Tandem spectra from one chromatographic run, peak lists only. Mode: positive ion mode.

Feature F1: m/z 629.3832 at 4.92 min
m/z:
325.206,317.198,316.189,315.185,269.177,188.097,187.093
Height:
6,9,21,100,7,4,29

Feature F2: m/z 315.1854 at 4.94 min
m/z:
315.184,271.193,227.127,213.111,209.115,199.094,188.096,187.093,171.096,171.060,159.095,157.043,149.073,147.058,145.042,131.061,117.043,109.074
Height:
9,14,7,18,6,15,13,100,4,17,5,8,6,8,9,7,4,12

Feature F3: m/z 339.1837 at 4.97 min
m/z:
339.185,323.188,295.191,293.173,255.078,161.114,155.063,135.055,119.060
Height:
100,9,5,3,3,3,3,4,3

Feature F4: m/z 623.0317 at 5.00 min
m/z:
623.032,558.015,541.006,540.005,478.979,477.986,475.991,455.983,415.967,413.971,393.964,373.955,351.951,333.941,331.945,329.949,289.932,287.937
Height:
100,32,10,82,4,33,20,16,11,13,19,4,5,4,10,4,6,4

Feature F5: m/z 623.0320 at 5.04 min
m/z:
623.032,559.020,558.014,541.006,540.004,478.983,477.986,475.991,457.978,455.983,415.967,413.972,393.965,353.946,351.953,331.944,329.949,289.931
Height:
100,4,29,10,88,4,37,18,6,17,12,11,17,4,7,9,4,5

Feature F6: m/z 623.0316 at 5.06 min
m/z:
623.032,558.015,541.006,540.003,477.986,475.990,457.979,455.982,415.966,413.971,393.963,353.947,351.951,331.944,289.932
Height:
100,27,9,79,29,17,5,17,11,10,16,4,7,10,5

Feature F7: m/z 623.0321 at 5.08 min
m/z:
623.032,558.016,541.008,540.005,477.986,475.991,457.980,455.983,415.966,413.970,393.965,353.946,351.952,333.941,331.945,291.928,289.933,269.927
Height:
100,27,8,94,40,21,5,18,12,13,20,4,8,4,11,4,6,4

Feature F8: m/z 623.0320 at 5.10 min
m/z:
623.032,558.015,541.005,540.004,477.985,475.990,457.979,455.983,415.967,413.971,395.960,393.964,353.948,351.952,331.945,329.947,289.932,269.923
Height:
100,28,8,92,38,22,6,20,13,12,5,24,4,7,12,5,7,5

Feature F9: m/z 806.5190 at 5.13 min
m/z:
806.519,804.434,803.455,778.524,479.281,472.347,471.344,469.290,411.740,357.184,336.211,335.210,318.202,317.201,299.190,207.084,184.054,137.034
Height:
100,1,1,1,1,1,3,1,1,1,1,1,1,2,1,1,1,1

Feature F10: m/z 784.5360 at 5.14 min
m/z:
784.536,756.541,671.451,626.429,558.365,524.379,513.344,445.278,411.290,374.235,340.250,332.185,317.199,298.201,261.146,253.177,227.159,185.110
Height:
94,62,67,35,63,35,45,65,62,71,43,74,40,100,49,34,98,38

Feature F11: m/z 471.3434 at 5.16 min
m/z:
471.343,426.340,425.337,407.324,317.200,271.193,253.180,235.154,217.141,207.158,203.162,199.129,191.160,189.145,175.128,135.093,119.059,95.055
Height:
100,9,19,4,6,6,3,15,12,4,4,3,5,14,8,4,3,3

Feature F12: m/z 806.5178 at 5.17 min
m/z:
806.518,804.488,479.262,471.344,371.213,355.215,335.208,333.190,317.195,299.186,273.172,271.190,253.180,249.095,213.110,195.080,184.056,137.035
Height:
100,3,3,9,3,2,5,5,6,4,3,3,2,3,3,3,6,3

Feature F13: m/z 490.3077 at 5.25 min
m/z:
490.308,488.311,487.291,471.317,471.276,317.195,301.208,288.185,253.184,207.088,188.094,177.096,175.131,166.071,159.095,135.093,133.062,95.056
Height:
100,2,2,1,1,1,1,1,1,1,1,1,1,3,1,1,4,2

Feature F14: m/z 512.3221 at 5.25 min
m/z:
512.321,510.325,510.280,509.819,509.320,492.336,428.226,339.181,317.199,312.281,273.134,221.123,195.079,184.053,177.071,149.072,144.055,133.060
Height:
100,2,2,2,3,1,1,1,1,2,1,1,1,3,2,1,1,2

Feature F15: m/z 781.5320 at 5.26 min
m/z:
781.532,779.507,483.306,481.289,321.229,184.053
Height:
100,1,1,1,1,1

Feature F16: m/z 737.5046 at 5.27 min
m/z:
737.504,735.470,735.431,184.055,133.062
Height:
100,1,1,1,1

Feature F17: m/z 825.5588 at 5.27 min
m/z:
825.559,823.483,822.607,497.279,483.373,317.194,184.054,133.061
Height:
100,1,1,1,1,1,2,1

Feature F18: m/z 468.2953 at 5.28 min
m/z:
468.293,466.297,465.791,465.291,423.320,275.190,253.185,227.129,221.123,179.087,177.092,144.055,135.094,133.062,131.057,109.072,95.057,81.037
Height:
100,7,2,11,1,1,2,1,1,1,3,2,2,3,1,2,1,1

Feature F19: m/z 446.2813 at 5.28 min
m/z:
446.280,444.281,443.773,443.344,443.272,379.292,359.176,287.198,255.160,177.093,175.128,161.112,159.095,157.083,133.062,131.065,89.031,81.038
Height:
100,2,2,2,5,2,2,2,2,3,2,2,2,2,6,2,5,2

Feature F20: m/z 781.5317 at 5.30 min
m/z:
781.532,779.461,483.308,481.290,184.054,89.030
Height:
100,1,1,1,1,1

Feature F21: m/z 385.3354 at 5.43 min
m/z:
385.336,311.301,310.300,293.276,292.288,269.291,268.287,149.109,123.090,121.075,109.074,107.059,101.043,97.073,97.036,96.053,95.057,83.054
Height:
23,28,61,10,32,14,100,11,9,13,20,6,12,17,9,6,21,11

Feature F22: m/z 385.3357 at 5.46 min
m/z:
385.335,311.299,310.300,293.277,292.288,282.303,269.291,268.287,149.110,121.077,109.074,107.058,103.022,97.072,97.036,96.052,95.056,69.037
Height:
21,25,52,8,32,8,15,100,11,7,11,6,7,11,12,9,9,7

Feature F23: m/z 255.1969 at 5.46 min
m/z:
199.129,186.116,185.113,174.116,173.112,171.093,170.087,159.097,157.078,144.066,143.062,133.074,132.065,131.061,129.043,128.036,117.044,91.025
Height:
4,8,61,13,100,4,4,5,4,4,51,6,6,67,11,16,9,4

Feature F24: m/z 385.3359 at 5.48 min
m/z:
385.337,311.299,310.300,293.273,292.289,282.305,269.291,268.287,135.092,111.090,111.054,109.074,107.058,103.023,97.073,97.035,96.053,83.055
Height:
20,24,51,7,25,7,18,100,7,6,6,9,7,9,7,11,8,8

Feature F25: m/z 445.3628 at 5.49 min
m/z:
445.364,428.357,427.352,409.342,288.190,287.189,269.178,191.088,175.092,173.113,173.076,161.075,159.096,147.095,133.077,109.073,107.058,81.039
Height:
58,34,100,32,21,67,29,41,43,19,29,18,28,18,19,23,19,18

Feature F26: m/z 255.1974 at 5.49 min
m/z:
199.128,186.115,185.113,174.115,173.113,171.099,159.096,157.081,155.063,144.066,143.062,133.074,132.064,131.061,129.044,128.038,117.045,115.028
Height:
3,6,53,11,100,5,7,8,4,6,53,5,9,80,11,8,5,4

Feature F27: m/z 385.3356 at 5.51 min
m/z:
385.336,311.298,310.300,293.271,292.288,269.290,268.287,149.110,135.093,123.091,121.076,109.074,103.022,97.072,97.036,95.056,83.054,81.039
Height:
17,17,52,8,29,16,100,9,7,8,7,10,7,12,14,11,8,6

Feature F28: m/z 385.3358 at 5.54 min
m/z:
385.337,324.318,311.296,310.300,293.286,292.289,282.302,269.290,268.286,149.110,123.091,121.077,109.074,107.058,103.022,97.072,97.035,95.056
Height:
14,7,26,57,11,34,9,19,100,13,12,7,15,14,11,10,22,8

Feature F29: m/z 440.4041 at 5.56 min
m/z:
440.404,341.315,340.311,300.279,284.254,283.250,217.177,199.130,175.091,161.113,149.108,147.093,135.093,133.077,123.093,107.059,102.063,95.057
Height:
52,29,100,19,22,100,6,5,7,9,4,5,4,4,17,5,25,5

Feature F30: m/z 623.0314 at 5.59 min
m/z:
623.032,558.015,541.007,540.004,477.985,475.989,457.980,455.983,415.966,413.972,395.960,393.964,353.947,351.952,331.944,290.915,289.932,287.937
Height:
100,30,11,95,39,20,6,18,13,13,5,19,5,10,13,5,6,4

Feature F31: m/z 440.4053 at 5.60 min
m/z:
440.405,342.324,341.315,340.312,300.278,284.256,283.251,171.097,149.110,147.095,145.078,133.077,121.075,109.073,107.058,105.042,102.062,95.056
Height:
41,7,31,100,13,14,63,7,7,6,6,7,13,8,11,6,17,7

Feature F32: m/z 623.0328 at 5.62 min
m/z:
623.032,558.016,541.006,540.004,477.986,475.989,457.980,455.983,415.967,413.971,395.961,393.964,353.946,351.953,331.944,291.926,289.932,287.938
Height:
100,30,10,91,35,20,7,19,12,14,4,21,5,7,11,5,6,5

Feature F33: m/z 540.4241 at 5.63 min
m/z:
540.425,537.329,366.329,342.316,341.316,340.312,300.281,284.257,283.251,221.099,191.088,149.111,123.092,102.064
Height:
32,2,4,4,30,100,4,8,34,2,2,2,24,5

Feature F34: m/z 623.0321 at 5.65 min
m/z:
623.031,558.015,541.007,540.004,477.986,475.989,457.979,455.983,415.968,413.972,395.959,393.964,351.951,331.946,329.950,289.932,287.937,269.925
Height:
97,31,11,100,42,22,7,19,15,17,5,25,8,12,5,8,5,5

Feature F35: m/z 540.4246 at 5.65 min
m/z:
540.424,538.292,537.321,342.315,341.314,340.313,299.050,284.256,283.251,256.250,225.094,149.110,137.035,124.095,123.092,121.077,102.063,81.039
Height:
26,2,2,4,17,100,3,8,37,2,2,2,2,2,14,2,6,4

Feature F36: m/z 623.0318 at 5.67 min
m/z:
623.031,558.013,541.008,540.004,477.985,475.990,457.979,455.983,415.966,413.970,393.964,353.947,351.952,333.941,331.945,329.948,289.933,269.923
Height:
100,32,11,94,36,23,6,19,14,13,21,5,8,4,12,5,8,4

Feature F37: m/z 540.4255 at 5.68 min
m/z:
540.427,538.361,537.313,497.276,366.326,342.316,341.317,340.312,311.288,300.278,284.254,283.251,149.072,133.078,123.091,107.059,102.064,83.055
Height:
29,4,4,7,4,4,31,100,3,3,7,36,3,4,12,5,13,3

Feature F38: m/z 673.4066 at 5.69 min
m/z:
673.407,671.454,671.390,375.205,373.192,361.169,359.219,358.197,357.194,356.184,355.179,341.200,339.183,337.169,335.204,321.170,184.055,135.058
Height:
100,22,27,19,10,12,10,9,43,10,30,14,25,14,12,36,13,9

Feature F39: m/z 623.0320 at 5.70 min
m/z:
623.032,620.442,619.439,558.015,541.006,540.005,477.986,475.989,457.977,455.983,415.968,413.970,393.964,353.947,351.952,331.944,289.931,287.936
Height:
100,8,8,31,9,87,35,21,6,18,11,12,19,4,8,13,6,4

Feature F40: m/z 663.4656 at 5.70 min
m/z:
663.467,661.410,349.192,347.181,317.197,315.184,291.149,271.194,269.178,253.179,221.096,187.094,184.055,173.113,171.093,149.073,133.081,95.056
Height:
100,10,3,4,7,3,3,3,4,3,4,3,17,3,3,2,2,4

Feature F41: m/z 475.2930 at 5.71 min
m/z:
473.323,371.210,365.176,364.170,363.163,308.105,307.099,252.035,251.034,199.133,161.114,157.083,147.093,145.077,137.037,133.078,131.064,123.091
Height:
10,7,7,14,68,17,100,10,88,5,5,5,6,7,8,7,6,9

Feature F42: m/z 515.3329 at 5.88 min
m/z:
515.331,513.325,513.272,512.488,512.321,411.357,283.250,257.255,256.250,228.218,207.078,157.076,147.097,121.077,102.062
Height:
100,3,4,5,4,4,10,6,11,5,3,3,4,3,3

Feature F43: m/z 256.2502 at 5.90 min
m/z:
256.250,185.113,171.092,102.064,88.045
Height:
100,5,4,12,12

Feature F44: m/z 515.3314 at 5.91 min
m/z:
515.332,513.497,513.341,513.309,512.501,283.252,256.250,203.163,191.158,184.057,173.076,149.110,139.090,135.094,121.074,109.076,107.024
Height:
100,5,3,4,7,9,15,4,3,3,3,3,3,4,3,3,3

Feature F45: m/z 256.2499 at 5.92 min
m/z:
256.249,130.096,116.081,102.064,88.046,74.029
Height:
100,2,2,13,9,3

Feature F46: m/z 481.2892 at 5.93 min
m/z:
481.288,479.307,373.233,357.224,356.221,355.216,184.055,168.046,149.034
Height:
100,3,3,2,11,44,1,1,1

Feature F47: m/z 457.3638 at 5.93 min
m/z:
412.359,411.356,315.220,231.196,203.162,191.161,191.087,189.144,177.144,175.127,163.128,161.109,149.110,135.093,133.077,121.075,109.074,95.056
Height:
28,87,78,26,50,34,41,47,29,26,61,35,100,33,42,37,31,39

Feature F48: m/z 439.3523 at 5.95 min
m/z:
205.178,204.166,203.162,201.146,191.161,189.145,175.128,163.128,161.111,149.110,147.095,135.093,133.077,121.075,119.059,109.074,107.058,95.057
Height:
22,21,100,17,57,43,11,15,14,19,21,24,21,19,16,12,22,18

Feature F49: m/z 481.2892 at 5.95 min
m/z:
481.289,479.335,373.232,357.227,356.220,355.217,109.073
Height:
100,2,2,2,14,55,1

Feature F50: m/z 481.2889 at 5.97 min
m/z:
481.289,479.340,479.306,383.321,373.229,357.221,356.220,355.216,207.083,168.045,153.069,151.051,140.045,109.075,95.059
Height:
100,3,2,1,2,2,13,54,2,5,2,1,2,2,1

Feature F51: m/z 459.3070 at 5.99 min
m/z:
457.345,399.279,315.221,231.191,231.121,203.088,191.087,185.112,165.070,149.110,149.071,147.094,145.079,135.091,121.074,109.074,107.058,95.057
Height:
100,4,7,3,3,2,5,3,6,11,3,3,3,3,4,3,4,3

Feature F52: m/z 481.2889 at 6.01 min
m/z:
481.289,479.342,479.226,478.330,357.227,356.221,355.214,216.096,187.095,168.044,165.070,140.046,123.020,111.092,111.055,109.073,95.056
Height:
100,20,8,10,10,9,46,5,6,24,6,10,5,6,5,9,10

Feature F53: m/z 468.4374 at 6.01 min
m/z:
468.437,466.342,465.325,412.363,370.351,369.347,368.344,328.310,312.287,311.284,187.091,123.091,119.061,109.072,102.063,95.056,83.055
Height:
55,4,4,3,5,25,100,11,13,58,2,6,2,4,12,4,3

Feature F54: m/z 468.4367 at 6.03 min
m/z:
468.436,466.335,465.338,412.365,394.362,370.352,369.348,368.345,329.311,328.310,312.287,311.285,184.150,123.089,121.075,102.063,85.034
Height:
59,5,2,2,3,4,40,100,4,21,22,70,3,3,3,16,3

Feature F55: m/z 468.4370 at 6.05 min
m/z:
468.437,466.340,370.356,369.350,368.345,329.314,328.312,313.293,312.290,311.284,133.076,123.092,109.074,102.063,85.035,84.049,81.039
Height:
42,3,3,22,100,3,15,2,14,63,2,5,3,17,2,2,4

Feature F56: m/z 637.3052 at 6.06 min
m/z:
637.307,583.251,582.244,581.242,526.182,525.178,469.115,394.084,393.079,338.016,337.015,301.204,295.098,255.197,239.030,173.112,147.094
Height:
26,5,29,100,9,35,6,6,28,3,27,2,3,3,3,2,7

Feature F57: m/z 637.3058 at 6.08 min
m/z:
637.305,583.249,582.246,581.242,526.182,525.178,470.116,469.114,394.084,393.079,338.018,337.014,295.100,239.032,147.094
Height:
30,6,35,100,13,41,2,10,8,38,4,38,4,5,9

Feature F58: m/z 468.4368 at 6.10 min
m/z:
468.437,394.359,370.354,369.348,368.345,328.308,313.284,312.286,311.284,265.183,189.141,187.127,123.092,109.073,102.063,97.035,95.056,85.034
Height:
54,4,6,26,100,8,3,12,56,2,3,3,7,2,21,3,4,4

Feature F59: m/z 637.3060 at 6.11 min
m/z:
637.306,583.249,582.245,581.243,527.181,526.181,525.178,470.114,469.113,449.149,394.084,393.080,338.018,337.015,295.098,239.032,189.147,147.094
Height:
28,6,33,100,2,13,41,2,10,2,8,41,5,38,3,5,2,9

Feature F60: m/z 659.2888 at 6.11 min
m/z:
659.289,657.414,656.460,656.413,641.422,391.163,359.216,358.198,357.196,341.199,339.185,335.210,323.188,321.172,193.104,147.093,137.071,121.074
Height:
100,19,2,2,1,2,2,2,3,5,6,1,2,3,2,3,1,2

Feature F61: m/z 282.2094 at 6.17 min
m/z:
282.210,224.129,212.124,211.117,210.110,135.075,134.072,106.038
Height:
100,1,1,12,10,8,73,3

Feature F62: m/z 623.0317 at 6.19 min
m/z:
623.032,558.016,541.005,540.004,477.986,475.990,457.979,455.983,415.967,413.971,395.959,393.964,351.951,333.940,331.944,290.916,289.930,287.936
Height:
100,29,11,87,34,19,5,17,12,13,4,18,9,4,9,4,6,4

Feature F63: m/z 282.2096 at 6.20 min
m/z:
282.210,211.119,210.110,201.063,170.074,135.076,134.072
Height:
100,17,12,3,2,6,90

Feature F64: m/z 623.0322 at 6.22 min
m/z:
623.032,558.016,541.007,540.005,477.986,475.992,457.979,455.982,415.966,413.970,393.965,353.947,351.952,331.945,311.939,289.932,269.924,125.967
Height:
100,33,11,87,36,21,6,18,12,13,21,4,8,13,4,5,4,5

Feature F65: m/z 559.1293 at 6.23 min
m/z:
559.130,557.484,557.400,556.397,520.300,519.302,358.058,357.060,355.057,301.202,301.047,299.044,283.255,227.025,225.043,223.048,187.128,147.096
Height:
100,4,10,6,3,4,3,6,4,5,4,4,5,6,4,8,4,6

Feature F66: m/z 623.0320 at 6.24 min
m/z:
623.032,558.017,541.006,540.004,477.986,475.989,457.979,455.983,415.967,413.971,393.964,353.945,351.951,331.945,290.914,289.931,287.935,269.925
Height:
100,30,8,84,33,22,7,17,11,13,19,5,8,9,5,6,5,4

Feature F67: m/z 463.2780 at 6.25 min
m/z:
463.277,461.349,445.357,427.346,381.343,373.232,356.219,355.216,223.046,217.144,168.045,165.069,163.128,163.089,147.094,133.076,121.077,109.072
Height:
100,2,1,1,2,3,8,42,1,1,1,2,1,2,2,2,1,2

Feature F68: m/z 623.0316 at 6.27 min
m/z:
623.032,559.020,558.016,541.006,540.005,477.986,475.990,457.978,455.983,415.967,413.970,395.961,393.964,351.953,331.945,329.948,290.917,289.931
Height:
100,4,29,12,93,36,20,6,15,11,13,4,21,6,11,4,4,5

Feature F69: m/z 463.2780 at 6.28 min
m/z:
463.278,461.321,461.297,415.355,357.224,356.219,355.217,273.236,225.035,187.129,179.087,168.044,161.113,149.111,147.096,135.094,110.034,107.057
Height:
100,3,2,2,2,7,40,2,2,2,2,4,2,2,2,2,2,2

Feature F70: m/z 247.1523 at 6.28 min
m/z:
191.073,165.092,148.065,124.061,107.031
Height:
5,20,29,100,7

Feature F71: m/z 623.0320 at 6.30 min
m/z:
623.032,558.015,541.007,540.004,477.986,475.989,457.977,455.982,415.966,413.972,393.964,373.958,351.951,331.944,329.950,291.928,289.932,269.923
Height:
100,33,11,92,36,22,8,21,13,14,22,5,9,13,5,5,7,6

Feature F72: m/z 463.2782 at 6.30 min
m/z:
463.278,461.357,461.310,443.356,426.368,425.343,401.300,356.222,355.215,299.052,213.144,191.088,175.089,168.044,140.047,123.092,107.059,97.073
Height:
100,13,13,5,5,5,7,15,36,5,4,5,5,13,6,5,5,4

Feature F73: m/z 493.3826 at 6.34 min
m/z:
493.383,491.395,491.303,491.252,451.311,355.214,207.082,184.049,166.026,112.060
Height:
100,6,4,3,13,3,4,3,3,3

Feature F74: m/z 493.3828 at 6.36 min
m/z:
493.384,491.400,491.366,491.303,490.391,452.325,451.318,355.209,221.102,135.092,109.074
Height:
100,17,13,5,6,5,10,9,6,6,5

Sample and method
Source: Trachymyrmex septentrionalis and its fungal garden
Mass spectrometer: impact HD
Study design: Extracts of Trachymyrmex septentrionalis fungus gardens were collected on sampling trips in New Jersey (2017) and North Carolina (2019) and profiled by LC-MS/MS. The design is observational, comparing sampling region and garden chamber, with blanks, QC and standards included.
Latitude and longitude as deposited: 39.78 N, 74.63 W
Material: fungus garden
Extract: dichloromethane:methanol 2:1
Study: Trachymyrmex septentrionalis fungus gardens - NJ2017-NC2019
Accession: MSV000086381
